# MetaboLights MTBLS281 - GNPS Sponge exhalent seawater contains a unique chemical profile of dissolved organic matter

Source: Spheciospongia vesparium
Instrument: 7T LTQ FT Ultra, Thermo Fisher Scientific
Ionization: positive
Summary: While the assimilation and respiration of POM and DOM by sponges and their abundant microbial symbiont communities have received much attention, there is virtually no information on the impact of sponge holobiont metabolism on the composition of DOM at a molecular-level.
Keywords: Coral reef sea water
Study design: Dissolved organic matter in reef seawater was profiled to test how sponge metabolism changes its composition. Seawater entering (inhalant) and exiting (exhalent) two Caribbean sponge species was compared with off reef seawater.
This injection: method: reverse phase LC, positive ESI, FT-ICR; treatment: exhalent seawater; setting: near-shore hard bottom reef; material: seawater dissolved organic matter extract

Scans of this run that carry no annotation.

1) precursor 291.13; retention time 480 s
-----
(161.018, 16)
(162.145, 3)
(218.013, 4)
(228.249, 3)
(229.058, 4)
(231.186, 7)
(232.237, 4)
(245.173, 11)
(246.057, 10)
(247.068, 18)
(248.212, 8)
(255.109, 13)
(262.271, 3)
(263.135, 7)
(272.195, 19)
(273.089, 100)
(274.189, 18)
(282.151, 3)
-----

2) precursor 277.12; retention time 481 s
-----
(147.115, 6)
(203.115, 3)
(204.171, 4)
(214.911, 3)
(217.217, 7)
(219.188, 4)
(231.000, 25)
(232.137, 7)
(232.987, 11)
(235.147, 6)
(245.091, 10)
(247.009, 6)
(249.105, 15)
(258.172, 9)
(259.036, 100)
(260.163, 8)
(261.081, 5)
(267.822, 5)
-----

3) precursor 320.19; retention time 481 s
-----
(190.173, 4)
(230.279, 5)
(232.172, 4)
(246.147, 7)
(256.249, 5)
(258.150, 8)
(259.207, 3)
(260.131, 9)
(274.157, 20)
(275.039, 6)
(276.166, 21)
(278.204, 3)
(284.230, 14)
(288.107, 4)
(292.026, 4)
(302.079, 100)
(303.214, 15)
(311.281, 6)
-----

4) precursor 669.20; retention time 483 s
-----
(504.159, 4)
(566.154, 5)
(576.265, 6)
(579.553, 5)
(597.078, 5)
(606.285, 5)
(607.201, 8)
(609.156, 6)
(623.053, 9)
(624.303, 12)
(625.327, 14)
(632.366, 8)
(633.074, 14)
(634.176, 12)
(650.315, 32)
(651.233, 100)
(652.098, 21)
(656.725, 6)
-----

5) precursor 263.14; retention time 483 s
-----
(115.911, 13)
(133.969, 70)
(201.163, 5)
(203.159, 11)
(204.078, 5)
(207.040, 6)
(216.102, 7)
(217.134, 22)
(218.073, 5)
(219.107, 21)
(220.201, 5)
(221.002, 18)
(227.897, 6)
(231.106, 12)
(235.134, 13)
(242.128, 4)
(245.067, 100)
(246.082, 21)
-----

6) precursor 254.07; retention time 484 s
-----
(87.907, 24)
(102.087, 19)
(113.909, 7)
(129.967, 12)
(147.902, 45)
(161.956, 14)
(170.132, 12)
(179.946, 20)
(193.969, 9)
(207.141, 8)
(208.063, 16)
(209.086, 9)
(210.198, 10)
(211.996, 8)
(222.127, 9)
(235.094, 28)
(236.094, 100)
(236.995, 25)
-----

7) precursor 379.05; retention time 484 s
-----
(304.178, 2)
(316.151, 2)
(317.176, 3)
(318.141, 2)
(332.087, 2)
(333.068, 6)
(334.173, 6)
(335.075, 5)
(342.098, 2)
(342.962, 3)
(350.161, 2)
(360.202, 37)
(361.075, 100)
(362.165, 4)
-----

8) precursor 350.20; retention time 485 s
-----
(121.976, 7)
(260.181, 5)
(277.136, 4)
(286.167, 4)
(288.137, 7)
(290.103, 5)
(292.173, 4)
(304.108, 16)
(305.186, 7)
(306.165, 11)
(307.018, 4)
(314.116, 11)
(315.150, 5)
(318.101, 4)
(331.351, 9)
(332.165, 100)
(333.092, 24)
(341.028, 7)
-----

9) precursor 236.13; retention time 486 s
-----
(149.929, 7)
(161.894, 3)
(163.999, 3)
(173.137, 3)
(174.058, 3)
(176.077, 7)
(177.125, 6)
(177.987, 3)
(180.068, 7)
(189.989, 30)
(191.069, 5)
(192.039, 4)
(194.154, 5)
(204.132, 4)
(208.092, 13)
(218.039, 100)
(219.104, 13)
(226.909, 7)
-----

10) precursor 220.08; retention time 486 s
-----
(137.131, 8)
(146.077, 4)
(160.137, 6)
(161.052, 9)
(161.995, 8)
(163.928, 4)
(173.018, 4)
(173.942, 5)
(175.059, 4)
(175.957, 6)
(177.091, 10)
(177.997, 19)
(189.189, 12)
(191.067, 5)
(192.073, 36)
(201.108, 15)
(202.023, 100)
(203.083, 16)
-----

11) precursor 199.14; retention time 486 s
-----
(74.104, 5)
(107.055, 7)
(122.090, 10)
(134.902, 5)
(139.100, 8)
(140.875, 7)
(153.078, 22)
(154.059, 5)
(154.997, 5)
(157.081, 10)
(157.874, 26)
(163.087, 16)
(166.812, 8)
(171.022, 12)
(180.955, 100)
(182.185, 23)
(184.009, 5)
(189.843, 6)
-----

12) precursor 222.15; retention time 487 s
-----
(87.925, 16)
(102.885, 4)
(115.966, 24)
(120.935, 39)
(129.990, 25)
(130.960, 48)
(144.176, 11)
(147.072, 4)
(147.993, 54)
(161.985, 9)
(163.042, 34)
(176.044, 7)
(178.058, 5)
(180.057, 7)
(190.011, 5)
(203.149, 4)
(204.075, 100)
(205.002, 11)
-----

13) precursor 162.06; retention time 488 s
-----
(88.017, 7)
(116.060, 3)
(118.995, 35)
(119.850, 100)
(133.964, 3)
(138.056, 7)
-----

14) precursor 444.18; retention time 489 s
-----
(329.140, 12)
(381.172, 7)
(383.968, 2)
(398.068, 4)
(399.172, 65)
(400.214, 5)
(401.271, 2)
(408.100, 3)
(409.168, 7)
(425.096, 4)
(426.126, 100)
(427.067, 27)
-----

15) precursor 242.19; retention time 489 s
-----
(135.033, 5)
(151.116, 3)
(164.202, 3)
(167.915, 7)
(182.087, 17)
(196.005, 37)
(197.088, 7)
(198.010, 8)
(200.127, 38)
(205.950, 7)
(207.076, 16)
(210.082, 6)
(214.026, 9)
(220.837, 4)
(224.042, 100)
(225.024, 29)
(227.125, 3)
(233.098, 7)
-----

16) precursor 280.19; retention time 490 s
-----
(161.141, 3)
(167.172, 3)
(206.223, 5)
(208.046, 3)
(210.082, 3)
(216.243, 5)
(218.126, 4)
(220.058, 3)
(220.917, 3)
(234.102, 21)
(235.075, 3)
(236.064, 10)
(244.060, 7)
(248.133, 7)
(252.173, 7)
(262.086, 100)
(263.041, 14)
(270.832, 6)
-----

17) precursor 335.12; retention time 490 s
-----
(176.027, 6)
(205.115, 5)
(216.053, 4)
(248.186, 3)
(260.127, 7)
(261.205, 4)
(273.219, 6)
(275.157, 6)
(289.192, 10)
(290.189, 6)
(291.230, 11)
(298.241, 4)
(299.145, 10)
(303.154, 4)
(307.185, 5)
(316.270, 20)
(317.129, 100)
(318.116, 16)
-----

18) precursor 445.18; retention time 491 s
-----
(329.210, 8)
(330.172, 5)
(381.198, 6)
(382.120, 8)
(383.103, 2)
(384.230, 2)
(394.217, 2)
(398.206, 4)
(399.086, 59)
(400.198, 41)
(401.102, 5)
(408.180, 3)
(409.104, 8)
(410.089, 4)
(426.139, 92)
(427.118, 100)
(428.095, 21)
(435.775, 3)
-----

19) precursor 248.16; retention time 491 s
-----
(148.104, 3)
(160.094, 6)
(160.982, 6)
(164.015, 4)
(178.927, 4)
(188.159, 6)
(189.088, 4)
(192.180, 4)
(198.066, 100)
(202.016, 12)
(204.035, 7)
(205.010, 4)
(212.954, 5)
(219.089, 3)
(220.109, 8)
(230.106, 91)
(230.927, 11)
(238.818, 4)
-----

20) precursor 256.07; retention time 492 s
-----
(87.993, 10)
(116.015, 7)
(129.971, 8)
(147.993, 24)
(149.996, 30)
(162.031, 15)
(170.081, 9)
(181.068, 7)
(181.980, 9)
(209.086, 10)
(210.114, 19)
(211.072, 8)
(220.024, 7)
(227.068, 9)
(228.149, 9)
(237.067, 60)
(238.051, 100)
(239.031, 35)
-----

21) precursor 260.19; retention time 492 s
-----
(105.135, 2)
(114.029, 3)
(156.009, 100)
(174.065, 3)
(199.062, 3)
(199.984, 3)
(201.077, 5)
(214.090, 6)
(215.069, 6)
(216.081, 3)
(217.087, 4)
(218.174, 25)
(231.211, 3)
(232.011, 3)
(233.104, 3)
(242.079, 26)
(242.986, 11)
(245.131, 3)
-----

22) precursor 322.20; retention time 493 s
-----
(166.014, 3)
(208.252, 3)
(222.266, 3)
(258.053, 4)
(260.234, 2)
(262.080, 10)
(269.085, 3)
(276.205, 21)
(276.955, 4)
(278.146, 10)
(280.248, 5)
(286.151, 14)
(286.988, 3)
(290.145, 4)
(294.187, 7)
(299.863, 3)
(304.156, 100)
(305.153, 11)
-----

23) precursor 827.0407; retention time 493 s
-----
(582.313, 8)
(594.481, 10)
(598.541, 9)
(690.211, 14)
(700.345, 9)
(706.799, 10)
(723.209, 21)
(759.832, 8)
(764.308, 9)
(772.245, 10)
(781.371, 15)
(782.169, 9)
(783.100, 21)
(790.129, 31)
(804.754, 12)
(808.183, 56)
(809.142, 100)
(810.088, 11)
-----

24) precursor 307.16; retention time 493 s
-----
(218.101, 3)
(220.060, 5)
(243.181, 4)
(245.071, 5)
(246.051, 9)
(247.121, 8)
(248.043, 4)
(260.168, 14)
(261.114, 16)
(262.141, 22)
(263.177, 13)
(264.157, 5)
(271.223, 9)
(275.101, 11)
(279.011, 4)
(288.169, 29)
(289.093, 100)
(290.084, 31)
-----

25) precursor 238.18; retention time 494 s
-----
(164.101, 2)
(176.040, 2)
(178.105, 100)
(192.047, 4)
(192.947, 5)
(202.214, 2)
(210.048, 2)
(220.037, 29)
(221.060, 6)
-----

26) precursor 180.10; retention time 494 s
-----
(120.918, 21)
(134.097, 6)
(136.118, 5)
(138.065, 23)
(152.006, 3)
(161.987, 100)
(163.124, 3)
-----

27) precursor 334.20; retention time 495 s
-----
(176.177, 24)
(220.213, 10)
(234.119, 4)
(244.176, 10)
(260.212, 10)
(270.278, 5)
(272.140, 9)
(274.076, 6)
(278.056, 4)
(288.096, 12)
(290.108, 22)
(298.155, 10)
(302.041, 6)
(306.238, 6)
(316.166, 100)
(317.051, 19)
(324.828, 4)
(325.359, 5)
-----

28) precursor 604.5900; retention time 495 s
-----
(491.414, 6)
(541.127, 7)
(543.269, 12)
(551.183, 11)
(551.909, 8)
(560.284, 12)
(561.110, 23)
(568.084, 14)
(569.159, 23)
(573.273, 6)
(574.245, 6)
(583.112, 7)
(585.723, 7)
(586.241, 100)
(587.105, 91)
(587.952, 11)
(594.741, 13)
(595.602, 11)
-----

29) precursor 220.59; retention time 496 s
-----
(132.098, 6)
(145.906, 5)
(160.154, 5)
(163.947, 5)
(165.103, 4)
(173.977, 11)
(175.065, 9)
(175.962, 8)
(177.076, 16)
(178.097, 13)
(179.057, 9)
(188.227, 5)
(190.118, 4)
(192.119, 7)
(193.067, 8)
(202.052, 94)
(203.025, 100)
(204.083, 4)
-----

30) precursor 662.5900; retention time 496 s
-----
(582.261, 10)
(589.005, 5)
(590.966, 4)
(599.266, 5)
(600.425, 7)
(609.094, 6)
(610.000, 5)
(611.758, 4)
(617.254, 6)
(618.119, 9)
(618.742, 4)
(625.950, 9)
(627.208, 10)
(630.208, 7)
(644.188, 100)
(644.948, 37)
(645.507, 11)
(646.949, 5)
-----

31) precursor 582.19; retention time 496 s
-----
(375.280, 5)
(502.214, 5)
(509.402, 6)
(524.464, 5)
(535.049, 5)
(536.370, 7)
(537.283, 15)
(538.137, 11)
(546.237, 15)
(547.130, 6)
(550.170, 7)
(551.151, 10)
(553.126, 5)
(563.244, 42)
(564.234, 100)
(565.328, 33)
(572.741, 12)
(573.421, 16)
-----

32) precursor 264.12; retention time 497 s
-----
(161.125, 4)
(175.180, 3)
(194.139, 4)
(200.120, 7)
(202.077, 5)
(204.024, 7)
(206.091, 4)
(218.060, 27)
(220.155, 11)
(221.196, 5)
(222.113, 6)
(228.291, 6)
(232.167, 4)
(235.146, 4)
(236.142, 13)
(246.088, 100)
(247.002, 13)
(255.111, 4)
-----

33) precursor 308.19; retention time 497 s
-----
(175.053, 10)
(192.132, 9)
(193.081, 5)
(210.110, 5)
(244.156, 7)
(246.172, 9)
(248.232, 9)
(254.077, 4)
(261.213, 4)
(262.237, 25)
(263.153, 11)
(264.235, 30)
(272.175, 33)
(276.095, 6)
(289.256, 13)
(290.132, 100)
(291.146, 19)
(292.304, 4)
-----

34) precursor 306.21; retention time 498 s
-----
(220.003, 5)
(226.137, 3)
(228.119, 4)
(244.144, 10)
(246.051, 5)
(247.076, 5)
(260.092, 16)
(261.108, 7)
(262.103, 81)
(263.198, 7)
(270.054, 8)
(270.998, 3)
(274.115, 5)
(275.008, 3)
(278.182, 4)
(287.076, 4)
(288.155, 100)
(289.073, 21)
-----

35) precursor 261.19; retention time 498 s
-----
(156.064, 83)
(157.098, 100)
(215.098, 3)
(216.038, 2)
(217.113, 9)
(218.030, 33)
(219.068, 59)
(232.884, 3)
(243.069, 15)
(244.037, 6)
(246.073, 36)
-----

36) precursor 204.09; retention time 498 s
-----
(119.087, 2)
(126.032, 32)
(130.009, 4)
(134.003, 3)
(137.955, 9)
(143.972, 4)
(158.101, 7)
(159.004, 3)
(162.133, 8)
(167.916, 29)
(175.929, 7)
(185.957, 100)
(187.033, 7)
-----

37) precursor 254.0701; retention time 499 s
-----
(87.950, 16)
(113.958, 11)
(115.997, 6)
(130.019, 24)
(130.941, 4)
(144.058, 7)
(147.993, 100)
(149.050, 15)
(161.977, 47)
(163.043, 9)
(163.944, 8)
(170.001, 14)
(171.044, 4)
(179.954, 8)
(190.111, 4)
(219.951, 5)
(236.030, 17)
(237.013, 11)
-----

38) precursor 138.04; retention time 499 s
-----
(81.890, 3)
(83.951, 4)
(87.944, 2)
(93.963, 2)
(94.967, 11)
(96.012, 100)
(97.008, 12)
(101.951, 4)
(106.129, 18)
(109.028, 3)
(110.052, 58)
(111.093, 11)
(119.987, 34)
(121.016, 35)
-----

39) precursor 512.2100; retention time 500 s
-----
(332.959, 8)
(350.072, 21)
(396.922, 4)
(407.187, 8)
(441.229, 4)
(450.179, 9)
(450.997, 4)
(465.155, 4)
(466.160, 5)
(467.111, 4)
(468.174, 19)
(469.154, 8)
(476.035, 15)
(476.997, 10)
(493.204, 4)
(494.113, 100)
(495.076, 36)
(503.159, 12)
-----

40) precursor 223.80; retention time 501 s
-----
(128.063, 4)
(148.003, 8)
(148.891, 6)
(150.066, 10)
(163.087, 7)
(163.949, 8)
(164.968, 6)
(177.020, 7)
(177.984, 10)
(179.064, 7)
(179.981, 4)
(181.096, 10)
(182.019, 6)
(193.041, 5)
(195.022, 5)
(205.052, 53)
(206.047, 100)
(206.976, 5)
-----

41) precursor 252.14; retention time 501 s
-----
(177.997, 4)
(190.066, 3)
(192.132, 3)
(194.089, 2)
(205.211, 3)
(206.159, 12)
(207.047, 3)
(208.059, 5)
(210.162, 4)
(216.153, 4)
(217.161, 2)
(220.087, 4)
(222.146, 2)
(224.234, 4)
(233.065, 3)
(234.100, 79)
(235.054, 100)
(243.161, 3)
-----

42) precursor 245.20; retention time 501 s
-----
(113.947, 100)
(132.168, 4)
(168.098, 15)
(185.106, 2)
(186.067, 49)
(199.088, 7)
(200.159, 2)
(201.107, 3)
(203.122, 6)
(210.177, 11)
(212.942, 2)
(215.104, 3)
(215.947, 6)
(217.069, 9)
(227.021, 39)
(228.114, 38)
(236.036, 3)
-----

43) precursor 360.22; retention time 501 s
-----
(234.150, 4)
(245.092, 4)
(273.203, 3)
(286.250, 4)
(298.132, 4)
(300.206, 8)
(314.122, 11)
(315.150, 9)
(316.122, 16)
(317.072, 6)
(324.201, 13)
(325.144, 6)
(328.102, 5)
(332.277, 3)
(341.194, 4)
(342.142, 100)
(343.123, 42)
(351.394, 4)
-----

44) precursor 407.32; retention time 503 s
-----
(290.194, 4)
(327.049, 6)
(329.069, 6)
(333.224, 5)
(343.160, 7)
(343.963, 7)
(345.248, 8)
(346.244, 5)
(347.226, 4)
(361.069, 11)
(362.183, 7)
(363.178, 18)
(371.147, 11)
(372.310, 9)
(375.086, 6)
(389.196, 100)
(390.088, 55)
(398.366, 8)
-----

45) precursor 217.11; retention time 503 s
-----
(83.048, 4)
(111.022, 6)
(123.126, 5)
(145.021, 4)
(154.935, 87)
(156.158, 6)
(156.950, 7)
(161.115, 3)
(169.159, 9)
(171.100, 7)
(171.885, 5)
(173.018, 57)
(175.200, 10)
(184.971, 4)
(189.053, 9)
(199.036, 100)
(200.041, 6)
(202.186, 7)
-----

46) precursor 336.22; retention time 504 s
-----
(262.256, 3)
(272.233, 11)
(274.169, 6)
(276.183, 5)
(277.142, 3)
(282.187, 3)
(290.168, 15)
(291.175, 3)
(292.124, 10)
(300.217, 11)
(301.183, 2)
(304.179, 3)
(308.078, 2)
(318.198, 100)
(319.207, 16)
(327.177, 2)
(336.223, 6)
-----

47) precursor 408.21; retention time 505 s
-----
(318.217, 3)
(319.152, 3)
(334.407, 3)
(344.263, 3)
(346.296, 8)
(348.148, 5)
(354.194, 3)
(362.176, 11)
(363.151, 7)
(364.139, 10)
(372.179, 12)
(373.151, 4)
(375.938, 5)
(378.308, 2)
(380.223, 5)
(390.163, 100)
(391.137, 28)
(398.887, 7)
-----

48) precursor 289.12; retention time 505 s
-----
(149.973, 3)
(227.142, 2)
(228.947, 3)
(243.066, 7)
(244.142, 3)
(245.154, 9)
(246.012, 3)
(253.040, 18)
(261.112, 5)
(270.129, 7)
(271.074, 100)
(272.189, 7)
-----

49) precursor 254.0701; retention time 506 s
-----
(87.923, 20)
(102.022, 5)
(114.024, 11)
(116.026, 5)
(130.002, 26)
(138.830, 3)
(144.029, 8)
(147.986, 100)
(162.026, 50)
(164.002, 9)
(169.958, 12)
(179.908, 12)
(190.046, 4)
(194.047, 4)
(208.148, 4)
(220.094, 5)
(235.037, 15)
(236.081, 33)
-----

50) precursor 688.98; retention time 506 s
-----
(490.130, 7)
(605.559, 6)
(608.298, 9)
(624.797, 6)
(625.355, 6)
(626.281, 13)
(627.241, 13)
(629.436, 7)
(642.270, 11)
(644.089, 18)
(644.888, 18)
(652.176, 14)
(652.939, 13)
(654.270, 7)
(670.087, 100)
(671.043, 93)
(672.310, 6)
(679.135, 10)
-----

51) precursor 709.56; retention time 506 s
-----
(365.450, 4)
(458.811, 4)
(596.123, 6)
(605.631, 4)
(619.401, 5)
(620.324, 9)
(622.024, 5)
(629.074, 11)
(647.125, 7)
(648.181, 7)
(665.251, 33)
(666.372, 8)
(672.990, 14)
(674.082, 8)
(691.105, 100)
(692.239, 51)
(699.794, 5)
(700.622, 12)
-----

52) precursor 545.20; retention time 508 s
-----
(308.043, 9)
(336.213, 6)
(354.049, 63)
(382.172, 7)
(472.150, 4)
(482.284, 6)
(483.128, 7)
(483.680, 5)
(499.164, 16)
(500.130, 80)
(501.292, 12)
(502.192, 7)
(509.083, 10)
(517.136, 79)
(526.185, 29)
(527.079, 100)
(528.224, 51)
(535.904, 11)
-----

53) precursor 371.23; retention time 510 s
-----
(132.998, 68)
(177.032, 62)
(221.003, 26)
(239.057, 6)
(265.006, 22)
(283.141, 36)
(309.236, 12)
(310.093, 6)
(325.011, 9)
(326.138, 12)
(327.112, 43)
(328.208, 8)
(334.856, 6)
(335.408, 7)
(336.218, 6)
(352.229, 28)
(353.064, 100)
(354.175, 39)
-----

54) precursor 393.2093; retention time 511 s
-----
(216.016, 8)
(294.254, 3)
(295.086, 3)
(300.053, 25)
(305.237, 4)
(331.178, 4)
(333.065, 4)
(334.071, 4)
(347.142, 6)
(348.002, 6)
(349.203, 9)
(351.071, 3)
(357.023, 7)
(358.332, 3)
(361.124, 13)
(375.126, 100)
(376.093, 14)
(383.961, 5)
-----

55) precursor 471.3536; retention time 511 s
-----
(209.104, 11)
(210.130, 14)
(226.147, 5)
(227.104, 6)
(245.177, 9)
(336.191, 8)
(337.198, 14)
(343.246, 12)
(358.313, 5)
(410.183, 3)
(417.244, 5)
(425.111, 5)
(427.107, 7)
(428.238, 6)
(435.336, 25)
(436.308, 4)
(453.220, 100)
(454.200, 37)
-----

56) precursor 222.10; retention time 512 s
-----
(87.888, 13)
(97.953, 10)
(101.953, 3)
(116.020, 19)
(130.005, 21)
(144.119, 7)
(146.989, 3)
(148.013, 44)
(162.087, 3)
(176.087, 5)
(177.097, 3)
(178.223, 9)
(180.066, 8)
(190.163, 3)
(194.208, 6)
(203.112, 14)
(204.106, 100)
(205.041, 7)
-----

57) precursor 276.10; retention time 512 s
-----
(143.051, 45)
(156.201, 6)
(174.118, 56)
(188.009, 4)
(202.031, 5)
(203.154, 6)
(216.106, 10)
(217.168, 4)
(229.111, 5)
(230.108, 11)
(231.055, 10)
(232.076, 17)
(234.104, 8)
(244.138, 7)
(257.117, 18)
(258.117, 100)
(259.161, 8)
(266.782, 8)
-----

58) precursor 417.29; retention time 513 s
-----
(216.119, 9)
(216.989, 7)
(241.998, 3)
(329.099, 2)
(346.213, 3)
(355.152, 4)
(356.239, 3)
(357.263, 5)
(358.125, 3)
(371.162, 38)
(372.209, 100)
(373.154, 8)
(374.222, 5)
(381.110, 4)
(382.174, 3)
(399.094, 54)
(400.149, 21)
(408.261, 4)
-----

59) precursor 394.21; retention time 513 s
-----
(208.101, 6)
(306.141, 3)
(307.267, 3)
(320.270, 4)
(332.046, 7)
(334.117, 6)
(334.952, 9)
(348.156, 13)
(349.048, 5)
(350.345, 9)
(351.134, 4)
(358.043, 9)
(359.016, 5)
(362.240, 5)
(366.245, 5)
(376.151, 100)
(377.088, 19)
(384.757, 6)
-----

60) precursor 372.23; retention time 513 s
-----
(133.045, 21)
(176.963, 24)
(221.069, 7)
(265.005, 6)
(283.211, 9)
(312.168, 8)
(313.057, 10)
(326.172, 9)
(327.164, 16)
(328.117, 21)
(329.210, 5)
(336.237, 17)
(337.101, 8)
(340.206, 6)
(353.084, 15)
(354.101, 100)
(355.217, 44)
(363.336, 6)
-----

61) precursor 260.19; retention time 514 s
-----
(156.052, 100)
(200.085, 2)
(201.143, 5)
(214.120, 2)
(215.023, 2)
(216.168, 4)
(218.100, 33)
(242.044, 19)
(243.068, 6)
(260.193, 9)
-----

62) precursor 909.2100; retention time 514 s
-----
(583.329, 15)
(783.417, 18)
(795.351, 20)
(806.706, 18)
(827.102, 19)
(829.135, 17)
(845.675, 14)
(846.953, 16)
(862.139, 16)
(864.429, 15)
(865.419, 22)
(873.423, 23)
(882.398, 15)
(885.325, 22)
(888.297, 20)
(890.293, 100)
(890.913, 36)
(891.421, 61)
-----

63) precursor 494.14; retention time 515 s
-----
(396.279, 4)
(403.112, 6)
(422.179, 5)
(432.273, 4)
(434.266, 8)
(448.044, 9)
(449.103, 7)
(450.226, 14)
(457.196, 7)
(458.239, 15)
(458.910, 10)
(462.288, 6)
(466.196, 6)
(467.279, 6)
(475.167, 24)
(476.122, 100)
(477.135, 13)
(484.429, 8)
-----

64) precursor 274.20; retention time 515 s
-----
(175.035, 5)
(188.091, 5)
(202.201, 8)
(210.124, 6)
(211.044, 52)
(212.140, 7)
(214.220, 12)
(215.179, 5)
(218.129, 7)
(228.191, 21)
(228.985, 59)
(230.193, 20)
(232.160, 7)
(233.047, 5)
(238.136, 6)
(246.104, 12)
(256.086, 100)
(257.039, 30)
-----

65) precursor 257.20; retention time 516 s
-----
(83.874, 9)
(113.961, 4)
(144.015, 5)
(156.037, 100)
(198.108, 78)
(239.101, 47)
(240.067, 2)
-----

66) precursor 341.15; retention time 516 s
-----
(99.984, 40)
(266.189, 4)
(269.027, 4)
(278.137, 5)
(279.203, 7)
(280.181, 5)
(282.168, 5)
(294.169, 4)
(295.070, 13)
(296.117, 100)
(297.107, 9)
(298.222, 4)
(305.136, 11)
(309.146, 6)
(313.127, 4)
(322.216, 20)
(323.098, 69)
(324.214, 18)
-----

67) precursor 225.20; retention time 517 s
-----
(85.956, 3)
(95.043, 3)
(128.065, 93)
(129.023, 25)
(130.021, 100)
(131.055, 22)
(153.016, 2)
(207.079, 26)
(208.040, 2)
-----

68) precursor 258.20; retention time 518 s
-----
(83.927, 11)
(113.998, 5)
(144.059, 3)
(156.086, 100)
(157.052, 16)
(180.091, 3)
(198.106, 78)
(199.143, 15)
(230.169, 3)
(239.134, 34)
(240.130, 16)
-----

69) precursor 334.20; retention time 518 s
-----
(176.199, 3)
(190.057, 4)
(234.232, 2)
(260.146, 2)
(270.084, 5)
(272.164, 4)
(273.134, 3)
(274.188, 8)
(288.083, 15)
(289.123, 11)
(290.205, 13)
(291.149, 2)
(298.151, 6)
(299.260, 3)
(302.149, 4)
(315.189, 2)
(316.200, 100)
(317.099, 22)
-----

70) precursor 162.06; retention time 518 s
-----
(90.026, 9)
(118.901, 31)
(119.921, 100)
(126.011, 3)
(134.033, 12)
(137.061, 3)
(138.001, 4)
(142.075, 3)
(144.012, 7)
-----

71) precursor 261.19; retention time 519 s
-----
(156.071, 100)
(157.086, 91)
(215.055, 3)
(217.075, 4)
(218.041, 32)
(219.045, 43)
(233.056, 2)
(242.084, 2)
(243.013, 21)
(244.077, 3)
-----

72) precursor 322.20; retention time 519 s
-----
(189.083, 2)
(206.175, 6)
(224.204, 3)
(248.121, 4)
(250.290, 2)
(258.062, 3)
(260.166, 8)
(262.055, 9)
(266.175, 4)
(276.109, 12)
(277.064, 4)
(278.033, 16)
(280.139, 4)
(286.115, 24)
(290.074, 3)
(294.151, 6)
(304.119, 100)
(305.125, 9)
-----

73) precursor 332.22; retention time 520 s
-----
(190.138, 11)
(200.934, 22)
(202.178, 7)
(204.060, 7)
(228.215, 7)
(269.127, 7)
(270.224, 14)
(272.170, 10)
(274.155, 7)
(286.179, 30)
(287.105, 7)
(288.196, 98)
(289.240, 9)
(296.062, 14)
(304.162, 8)
(314.118, 100)
(315.076, 43)
(322.819, 10)
-----

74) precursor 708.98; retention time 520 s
-----
(611.530, 5)
(615.271, 7)
(629.297, 6)
(645.099, 5)
(646.469, 6)
(647.242, 6)
(655.039, 10)
(664.348, 7)
(665.259, 6)
(673.056, 11)
(685.302, 7)
(687.167, 5)
(690.277, 63)
(691.178, 100)
(692.380, 10)
(693.514, 6)
(699.335, 4)
(700.088, 10)
-----
